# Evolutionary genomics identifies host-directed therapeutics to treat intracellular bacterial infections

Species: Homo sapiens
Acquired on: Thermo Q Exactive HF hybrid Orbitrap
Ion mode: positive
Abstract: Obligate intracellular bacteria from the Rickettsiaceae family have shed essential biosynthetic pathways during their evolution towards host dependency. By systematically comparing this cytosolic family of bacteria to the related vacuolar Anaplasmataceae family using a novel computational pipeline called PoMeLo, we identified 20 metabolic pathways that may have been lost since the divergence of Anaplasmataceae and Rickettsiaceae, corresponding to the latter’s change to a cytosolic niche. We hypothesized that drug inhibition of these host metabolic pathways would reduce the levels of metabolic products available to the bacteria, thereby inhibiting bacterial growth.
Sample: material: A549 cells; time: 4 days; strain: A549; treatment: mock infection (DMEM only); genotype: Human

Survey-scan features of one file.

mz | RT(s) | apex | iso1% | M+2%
817.4133 | 572 | 2.7e5 | - | -
345.2129 | 572 | 2.6e5 | - | -
243.0263 | 573 | 2.5e6 | 7 | -
93.0738 | 573 | 1.8e6 | - | -
488.2825 | 573 | 5.2e5 | - | -
285.1975 | 573 | 3.6e5 | - | -
816.8127 | 573 | 3.0e5 | - | -
403.2298 | 573 | 2.8e5 | - | -
84.0807 | 573 | 2.4e6 | - | -
114.0662 | 573 | 1.5e6 | - | -
390.1928 | 573 | 4.2e5 | 48 | -
112.0505 | 573 | 3.9e5 | - | -
248.0875 | 573 | 2.7e5 | - | -
271.1524 | 573 | 2.6e6 | 25 | -
274.0683 | 573 | 1.1e6 | - | -
124.9998 | 573 | 9.2e5 | - | -
236.1496 | 573 | 4.9e5 | - | -
258.1099 | 573 | 3.9e5 | - | -
247.1036 | 573 | 3.7e5 | - | -
355.9045 | 573 | 3.6e5 | 72 | -
332.1927 | 573 | 3.3e5 | - | -
138.1364 | 574 | 2.0e6 | - | -
246.1810 | 574 | 1.7e6 | 12 | -
421.1576 | 574 | 1.6e6 | 17 | -
458.1185 | 574 | 1.0e6 | - | -
112.9998 | 574 | 9.7e5 | - | -
92.1309 | 574 | 8.5e5 | - | -
297.0345 | 574 | 7.6e5 | - | -
185.0704 | 574 | 7.5e5 | - | -
330.1787 | 574 | 7.2e5 | - | -
549.0974 | 574 | 6.0e5 | - | -
201.1107 | 574 | 5.9e5 | - | -
407.1422 | 574 | 4.6e5 | - | -
375.2235 | 574 | 4.1e5 | - | -
154.1566 | 574 | 3.9e5 | - | -
541.2980 | 574 | 3.9e5 | - | -
298.0965 | 574 | 3.6e5 | - | -
802.1834 | 574 | 3.4e5 | - | -
332.6976 | 574 | 3.3e5 | - | -
169.0947 | 574 | 2.9e5 | - | -
